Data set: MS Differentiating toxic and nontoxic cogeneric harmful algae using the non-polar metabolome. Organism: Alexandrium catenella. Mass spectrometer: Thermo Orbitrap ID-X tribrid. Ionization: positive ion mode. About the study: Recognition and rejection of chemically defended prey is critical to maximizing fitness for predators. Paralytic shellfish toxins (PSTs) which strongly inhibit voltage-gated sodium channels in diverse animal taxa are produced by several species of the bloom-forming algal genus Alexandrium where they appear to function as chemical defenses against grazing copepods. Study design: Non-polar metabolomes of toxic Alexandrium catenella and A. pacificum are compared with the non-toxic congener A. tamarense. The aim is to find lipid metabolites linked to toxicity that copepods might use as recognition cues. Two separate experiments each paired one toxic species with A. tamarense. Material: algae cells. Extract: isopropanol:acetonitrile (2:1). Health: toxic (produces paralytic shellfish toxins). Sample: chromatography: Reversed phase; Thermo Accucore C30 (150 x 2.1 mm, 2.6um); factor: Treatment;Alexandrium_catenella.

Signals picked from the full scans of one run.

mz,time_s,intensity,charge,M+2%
1062.833,399,9.2e6,1,25
1076.849,399,6.1e6,1,31
1094.754,401,2.7e7,1,24
830.630,401,2.0e7,1,18
906.661,402,9.0e7,1,22
934.692,402,6.5e6,1,22
976.739,402,5.5e6,1,24
912.729,404,5.2e8,1,20
934.711,404,5.4e6,1,21
866.708,405,7.2e6,1,17
892.724,406,1.4e7,1,18
962.802,406,9.3e6,1,24
976.817,406,6.4e6,1,22
936.786,406,6.1e6,1,21
882.661,406,1.0e8,1,19
1094.787,406,4.9e6,1,34
952.739,407,8.3e6,1,20
932.677,408,8.8e8,1,23
1002.754,408,6.6e7,1,27
1016.770,408,3.7e7,1,25
908.677,408,2.1e7,1,21
960.707,408,2.0e7,1,-
937.631,408,1.2e7,1,-
936.689,408,9.4e6,-,-
1847.319,408,9.1e6,1,98
959.687,408,5.5e6,1,23
926.745,409,6.6e6,1,20
1144.802,409,2.8e7,1,32
1170.818,410,6.3e6,1,29
614.572,410,5.3e6,1,9
1000.760,411,1.2e7,1,22
980.278,411,8.0e6,1,67
884.676,412,2.4e7,1,21
1070.787,412,5.7e6,1,27
1026.776,412,5.4e6,1,18
962.723,412,6.5e6,1,24
939.647,412,5.7e6,1,18
934.692,413,2.4e8,1,22
1004.770,413,1.5e7,1,32
1018.786,413,8.8e6,1,28
832.645,414,4.7e8,1,17
902.723,414,4.4e7,1,22
916.739,414,2.4e7,1,19
860.676,414,1.2e7,1,21
1647.256,414,8.2e6,1,67
858.661,415,2.0e7,1,10
837.600,415,1.2e7,1,19
908.734,415,4.7e6,1,-
871.573,416,4.9e6,1,20
391.284,416,4.9e6,-,-
910.692,417,1.2e7,1,16
900.729,417,5.0e6,1,-
884.676,417,5.8e7,1,18
960.708,418,1.3e8,1,24
926.745,418,1.1e7,1,18
1030.786,418,4.9e6,1,31
965.663,418,4.9e6,1,-
920.755,419,2.4e7,1,17
894.740,419,1.0e7,1,17
1055.298,419,9.4e6,1,44
1054.297,419,8.0e6,-,-
834.661,419,1.3e8,1,16
990.833,419,1.9e7,1,20
904.739,419,1.3e7,1,18
1004.849,419,1.1e7,1,20
918.755,419,9.3e6,1,-
964.817,419,8.5e6,1,18
839.616,419,7.1e6,1,19
978.833,419,5.4e6,1,18
862.692,419,5.2e6,1,-
910.750,421,5.4e6,1,22
936.708,422,5.0e7,1,22
858.661,422,1.4e7,1,-
912.708,422,1.3e7,1,21
954.776,423,7.1e6,1,15
991.678,423,7.0e6,1,26
1014.754,423,6.4e6,1,24
986.723,423,2.6e8,1,28
962.723,423,9.9e7,1,24
1056.802,423,1.7e7,1,31
1070.817,423,1.1e7,1,45
1032.802,423,8.2e6,1,29
908.734,423,4.5e6,1,-
1046.817,423,4.4e6,1,30
1098.818,424,2.0e7,1,27
1128.316,426,8.1e6,1,85
1506.122,426,7.9e6,1,53
1200.938,426,4.9e6,1,35
888.708,426,7.4e6,-,-
1012.739,427,5.5e7,1,27
938.723,427,5.1e7,1,22
912.708,428,1.2e7,1,-
880.761,428,7.8e6,1,15
854.745,428,5.5e6,1,16
988.739,428,5.7e7,1,27
836.677,428,1.6e7,1,22
886.692,430,9.4e8,1,20
860.677,430,4.5e8,1,15
930.755,430,3.3e7,1,23
1729.335,430,2.8e7,1,84
1755.350,430,2.4e7,1,77
944.770,430,1.7e7,1,25
1703.319,430,7.1e6,1,99
865.632,430,6.1e6,1,24
956.770,430,6.5e7,1,24
970.786,430,3.4e7,1,25
936.765,431,5.4e6,1,-
914.723,431,1.7e7,1,16
954.776,431,1.4e7,1,-
891.647,431,1.2e7,1,-
928.760,431,4.5e6,1,-
964.739,433,3.2e7,1,23
1202.335,433,1.3e7,1,86
1014.755,433,1.9e8,1,28
938.723,433,2.4e7,1,20
1084.833,433,6.7e6,1,39
1098.848,434,5.2e6,1,29
1019.710,434,5.1e6,1,29
838.692,435,2.8e7,1,19
699.596,435,1.6e7,1,10
786.701,435,8.7e6,1,13
800.716,435,4.9e6,1,12
888.708,435,4.0e8,1,20
862.692,435,1.7e8,1,18
958.786,435,3.1e7,1,29
972.802,435,2.0e7,1,24
932.770,435,1.7e7,1,24
946.786,435,1.0e7,1,-
916.739,435,8.3e6,1,23
938.781,435,6.4e6,1,20
867.647,435,4.9e6,1,27
893.663,436,8.9e6,1,21
1534.153,436,9.1e6,1,51
836.734,436,6.2e6,1,-
786.661,437,5.3e7,1,15
812.677,437,1.4e7,1,14
856.739,437,7.2e6,1,21
990.755,438,9.1e7,1,26
1060.833,438,5.2e6,1,29
1040.770,439,1.2e8,1,30
1110.849,439,4.7e6,1,35
1016.770,440,1.0e7,1,23
1276.353,440,1.2e7,1,109
934.786,440,4.5e6,1,-
864.708,441,3.4e7,1,17
914.723,441,4.0e8,1,23
984.801,441,3.5e7,1,22
998.817,441,1.9e7,1,24
919.678,441,1.0e7,1,25
942.754,441,8.4e6,1,19
838.692,442,2.6e7,1,18
1066.786,443,1.7e7,1,35
908.792,443,7.9e6,1,19
882.776,443,4.7e6,1,18
788.677,444,4.1e7,1,15
858.755,444,6.1e6,1,16
814.692,444,4.4e6,-,-
1042.786,445,7.7e6,1,30
895.679,445,5.4e6,1,28
974.817,445,1.5e7,1,23
890.723,446,2.5e8,1,21
960.801,446,3.0e7,1,24
1010.817,446,4.8e7,1,28
1024.833,446,2.7e7,1,25
945.694,446,8.9e6,1,-
940.739,447,6.8e8,1,24
1350.372,447,1.2e7,1,-
1863.444,447,8.7e6,1,107
1837.428,447,5.5e6,1,-
987.821,447,5.3e6,-,-
1811.413,447,4.9e6,1,-
968.770,447,1.0e7,1,20
972.801,447,5.9e6,1,-
888.708,448,9.1e7,1,-
966.755,448,1.6e7,-,-
958.786,448,9.8e6,1,-
1567.038,449,9.8e6,1,47
814.692,450,6.4e7,1,15
1404.984,450,1.5e7,1,38
884.771,450,9.4e6,1,16
992.770,450,3.3e7,1,25
967.758,450,1.1e7,-,-
892.739,452,7.4e7,1,21
962.817,452,7.7e6,1,28
868.730,452,1.1e7,1,-
986.817,452,7.4e6,-,-
936.802,452,6.5e6,1,22
1000.833,452,4.5e6,1,34
942.754,453,1.6e8,1,-
916.739,453,1.1e8,1,23
1012.833,453,1.0e7,1,-
945.764,453,8.1e6,-,-
890.781,453,6.9e6,1,-
1026.849,453,5.7e6,1,26
947.710,453,4.5e6,1,25
874.786,454,9.0e6,1,15
1424.391,454,7.2e6,1,-
790.692,455,1.2e8,1,15
860.770,455,1.4e7,1,20
1094.817,455,1.0e7,1,38
840.708,455,5.7e8,1,17
814.692,455,1.1e8,1,15
924.802,455,2.5e7,1,20
1663.381,455,1.5e7,1,82
1613.366,455,7.2e6,1,48
1637.366,455,6.2e6,1,90
866.723,456,6.1e7,1,14
845.663,456,1.5e7,1,16
898.786,456,6.1e6,1,18
910.786,456,5.1e7,1,22
884.770,456,1.1e7,1,17
918.755,458,1.6e7,1,19
942.755,459,2.8e8,1,22
892.739,459,1.4e8,1,20
1012.833,459,2.1e7,1,28
1038.849,459,1.9e7,1,31
962.818,459,1.6e7,1,24
1053.868,459,8.8e6,1,-
976.833,459,8.7e6,1,24
1893.491,459,4.4e6,1,90
1026.849,460,1.2e7,1,33
947.710,460,7.0e6,1,32
996.801,460,5.0e6,1,25
1070.817,460,4.5e6,1,30
1498.410,461,6.7e6,1,-
1120.833,461,6.5e6,1,35
842.723,462,1.5e8,1,17
816.708,462,8.5e7,1,14
912.802,462,1.9e7,1,18
886.786,462,1.3e7,1,16
926.817,462,1.2e7,1,19
900.802,462,6.8e6,1,20
847.679,462,5.5e6,1,16
944.770,464,1.1e8,1,21
988.833,464,2.0e7,1,26
1002.848,464,1.2e7,1,26
1014.848,464,1.1e7,1,29
1028.864,464,5.4e6,1,30
918.755,464,2.2e8,1,23
1895.506,464,7.8e6,1,81
947.780,464,5.3e6,1,-
968.770,465,7.2e8,1,26
994.786,465,3.4e8,1,26
1038.848,465,4.6e7,1,31
740.677,465,3.1e7,1,12
1052.864,465,2.6e7,1,37
766.692,465,2.2e7,1,16
1064.864,465,2.1e7,1,31
1078.880,465,1.2e7,1,30
1945.522,465,8.1e6,1,-
895.758,465,6.6e6,-,-
973.725,466,9.3e6,1,21
1919.507,466,9.2e6,1,-
1869.491,466,6.8e6,1,107
810.755,466,5.5e6,1,18
916.739,467,1.9e7,1,-
1819.475,467,4.4e6,1,94
938.817,468,2.6e7,1,23
868.739,468,2.5e8,1,18
952.833,468,1.5e7,1,26
842.723,469,1.3e8,1,16
792.708,469,9.1e7,1,13
862.786,469,1.4e7,1,20
912.802,469,1.4e7,1,22
876.801,469,8.8e6,1,14
926.817,469,7.1e6,1,25
1572.429,469,5.8e6,1,-
896.770,469,5.0e6,-,-
873.694,469,7.5e6,1,16
1020.801,470,5.3e7,1,28
921.773,471,8.6e6,-,-
970.786,472,5.6e7,1,24
996.801,472,2.9e7,1,27
932.770,472,5.7e6,1,18
906.755,472,4.9e6,1,16
914.817,473,2.1e7,1,17
928.833,473,1.2e7,1,22
844.739,473,2.1e8,1,17
978.848,473,2.6e7,-,-
966.839,473,1.1e7,-,-
888.802,473,1.1e7,1,19
902.817,473,5.1e6,1,-
818.724,474,1.1e8,1,15
964.833,474,4.8e7,-,-
922.786,474,9.3e6,1,19
894.755,475,1.2e9,1,20
1695.444,475,2.3e7,1,71
1669.428,475,9.3e6,1,74
868.739,475,6.9e8,1,18
1745.460,475,5.5e7,1,88
1771.475,475,4.5e7,1,77
1719.444,475,2.6e7,1,104
938.817,477,3.6e7,1,26
965.836,477,3.3e7,-,-
952.833,477,2.0e7,1,27
979.852,477,1.9e7,1,-
899.709,477,1.0e7,1,25
1647.448,477,5.8e6,1,-
873.694,478,7.6e6,1,22
1797.491,478,4.7e6,1,83
946.786,479,6.2e7,1,23
1016.864,479,4.5e6,1,27
920.770,479,1.6e8,1,21
990.848,479,1.3e7,1,26
1004.864,479,8.4e6,1,30
925.725,479,6.0e6,1,23
970.786,480,4.2e7,1,26
944.770,480,4.8e6,1,-
870.755,482,1.8e8,1,19
896.770,482,1.8e8,1,18
940.833,482,2.1e7,1,23
966.848,482,1.7e7,1,20
954.848,482,1.1e7,1,25
980.864,482,9.7e6,1,27
875.710,482,6.2e6,1,21
901.725,482,6.0e6,1,19
1724.472,482,4.7e6,1,28
924.801,482,4.7e6,1,-
844.739,483,5.5e7,1,18
914.817,483,6.6e6,1,22
1048.833,483,5.0e6,1,36
1022.817,483,8.0e6,1,25
1150.880,483,4.7e6,1,37
908.770,483,4.7e6,1,21
1200.895,484,4.1e7,1,43
972.802,484,4.9e6,1,-
1673.459,484,4.8e6,-,-
1647.444,484,5.5e6,1,75
799.678,485,1.4e7,1,15
823.758,485,8.2e6,1,7
1571.413,485,7.6e7,1,61
864.802,485,6.8e7,1,17
822.755,485,1.3e7,1,16
794.723,486,6.9e8,1,16
878.817,486,3.5e7,1,18
1545.397,486,2.0e7,1,65
996.801,486,1.7e7,1,24
1576.368,486,8.7e6,1,55
1597.428,486,7.9e6,1,63
549.488,486,4.8e6,1,-
850.786,486,4.7e6,1,-
768.708,487,8.2e7,1,-
838.786,487,1.0e7,1,18
852.802,487,5.2e6,1,20
970.786,488,7.5e6,-,-
1674.463,488,6.4e6,1,-
1623.444,488,5.6e6,1,74
896.770,489,1.8e8,1,20
1477.317,489,1.6e7,1,59
966.848,489,9.3e6,-,-
917.836,489,7.8e6,-,-
980.864,489,5.7e6,1,21
846.754,489,1.6e8,1,17
1383.220,490,3.4e7,1,43
1529.348,490,1.3e7,1,54
705.583,490,1.2e7,1,11
930.849,490,7.4e6,1,20
1579.364,490,7.1e6,1,61
700.627,490,3.1e8,1,11
820.739,490,1.2e8,1,16
1048.833,490,8.2e7,1,29
870.755,490,6.1e7,1,19
770.706,490,5.7e7,1,13
683.601,490,2.7e7,1,11
784.721,490,2.4e7,1,17
1074.848,490,2.4e7,1,32
916.833,490,1.2e7,-,-
728.659,490,1.2e7,1,12
1503.333,490,1.1e7,1,51
890.817,490,1.1e7,1,20
998.817,490,9.0e6,1,25
1388.176,490,6.2e6,1,43
756.690,490,4.8e6,1,9
904.833,491,6.1e6,1,19
898.786,494,2.5e7,1,15
1100.864,494,1.4e7,1,36
942.849,494,1.5e7,1,20
956.864,494,7.9e6,1,24
1032.895,494,6.9e6,1,31
872.770,495,1.5e8,1,18
1018.880,495,1.2e7,1,31
948.801,496,2.5e8,1,20
1777.520,496,2.2e7,1,77
1853.553,496,1.9e7,1,90
922.786,496,1.2e9,1,23
1827.538,496,6.6e7,1,84
992.864,496,4.8e7,-,-
1007.883,496,2.0e7,-,-
1725.491,496,6.7e6,1,90
1801.522,497,4.8e7,1,84
1751.507,497,1.6e7,1,78
1775.507,498,1.4e7,1,-
928.744,498,6.7e6,1,-
896.770,498,4.5e8,1,20
1008.886,498,7.4e6,-,-
993.867,499,3.4e7,1,-
870.755,499,7.6e6,1,-
966.848,499,3.1e7,1,23
1006.880,499,2.6e7,-,-
980.864,499,1.7e7,1,26
